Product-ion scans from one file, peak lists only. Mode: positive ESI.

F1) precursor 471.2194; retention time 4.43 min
471.2195:1.00

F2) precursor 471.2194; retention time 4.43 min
111.8843:0.02|122.1584:0.01|161.0707:0.02|309.1669:0.03|423.3262:0.01|471.2199:1.00

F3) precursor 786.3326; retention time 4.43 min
786.3326:1.00

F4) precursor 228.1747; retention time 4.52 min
228.1746:1.00

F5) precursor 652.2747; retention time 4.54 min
652.2748:1.00

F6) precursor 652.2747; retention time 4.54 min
116.0168:0.08|130.0496:0.15|144.0114:0.18|162.0218:0.69|174.0557:0.13|176.0706:0.19|179.0487:0.75|211.8813:0.07|233.0588:0.23|275.9186:0.07|279.8266:0.07|308.0910:1.00|320.0913:0.12|322.1071:0.39|334.1070:0.08|504.2355:0.23|560.2645:0.07|578.2719:0.22

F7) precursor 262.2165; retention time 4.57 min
262.2166:1.00

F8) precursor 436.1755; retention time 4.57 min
436.1755:1.00

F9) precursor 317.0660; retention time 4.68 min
317.0659:1.00

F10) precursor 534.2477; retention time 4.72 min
534.2487:1.00

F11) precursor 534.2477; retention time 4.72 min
72.0773:0.04|129.9157:0.05|158.8114:0.05|163.0082:0.05|245.0367:0.06|287.7482:0.05|314.2280:0.06|320.0917:0.34|321.0995:0.18|517.7868:0.05|534.2488:1.00

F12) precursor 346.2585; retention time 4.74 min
346.2586:1.00

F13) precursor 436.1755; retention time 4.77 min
436.1754:1.00

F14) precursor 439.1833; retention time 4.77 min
436.1753:1.00|437.1779:0.27

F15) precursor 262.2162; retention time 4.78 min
262.2163:1.00

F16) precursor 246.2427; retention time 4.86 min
246.2427:1.00

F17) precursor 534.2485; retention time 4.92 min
534.2487:1.00

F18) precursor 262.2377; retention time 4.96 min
262.2376:1.00

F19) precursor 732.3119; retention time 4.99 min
732.3119:1.00

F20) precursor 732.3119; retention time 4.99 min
101.0237:0.02|127.0393:0.01|174.0562:0.04|174.8575:0.01|176.0710:0.09|292.0962:0.02|320.0918:0.63|321.0982:0.16|322.1073:0.21|348.1260:0.02|360.1278:0.02|397.0086:0.02|473.9823:0.02|504.2391:0.06|534.2507:0.04|547.2592:0.05|547.7607:0.03|590.2687:0.02|608.2913:0.03|628.2835:0.20|628.7859:0.07|709.1252:0.02|709.1819:0.03|709.3100:1.00|709.8108:0.52|717.6162:0.02|730.3923:0.03|732.3129:0.50

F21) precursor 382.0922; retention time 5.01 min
382.0923:1.00

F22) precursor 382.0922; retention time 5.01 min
51.8948:0.02|58.0659:0.25|112.8881:0.02|144.0437:0.04|147.0441:0.04|174.0548:0.24|178.1892:0.03|234.1532:0.03|248.0698:0.03|264.0642:0.03|276.0648:0.30|280.0594:0.08|322.0699:0.12|323.0812:0.03|350.0657:0.39|382.0902:1.00

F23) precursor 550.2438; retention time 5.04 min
550.2440:1.00

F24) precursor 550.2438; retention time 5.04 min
55.0549:0.02|56.0242:0.03|56.0265:0.04|95.0863:0.03|131.0486:0.03|135.0441:0.05|143.0494:0.04|145.0649:0.03|148.0395:0.02|149.0595:0.04|156.0450:0.02|157.0652:0.05|161.0598:0.05|171.0809:0.02|173.0597:0.07|174.0549:0.07|175.0765:0.03|176.0708:0.23|186.0544:0.03|187.0754:0.04|292.0964:0.02|320.0901:0.11|322.1075:0.24|325.8278:0.02|334.1044:0.03|504.2381:1.00|550.2455:0.25

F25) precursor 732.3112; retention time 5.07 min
732.3115:1.00

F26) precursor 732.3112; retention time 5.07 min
149.0600:0.01|174.0552:0.03|176.0705:0.08|292.0959:0.02|320.0917:0.36|321.0975:0.09|322.1073:0.16|323.1101:0.01|504.2372:0.04|534.2463:0.04|547.2540:0.03|547.7575:0.02|628.2819:0.15|628.7837:0.07|709.3097:1.00|709.8109:0.45|732.3116:0.49

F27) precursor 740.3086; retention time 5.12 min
740.3087:1.00

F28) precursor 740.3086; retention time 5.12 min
127.0398:0.02|149.0608:0.03|161.0605:0.02|174.0550:0.13|176.0706:0.26|292.0983:0.02|320.0916:0.13|321.0993:0.04|322.1073:0.47|323.1116:0.03|334.1076:0.05|346.1084:0.03|486.2289:0.02|502.2232:0.02|504.2384:0.22|505.2419:0.03|532.2526:0.06|532.7564:0.02|560.2639:0.03|578.2741:0.04|613.2783:0.20|613.7803:0.08|694.3042:1.00|694.8057:0.35|717.3079:0.40|717.8078:0.16|722.3166:0.01|740.3097:0.51

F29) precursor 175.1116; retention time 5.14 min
175.1116:1.00

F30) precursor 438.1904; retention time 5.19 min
438.1903:1.00
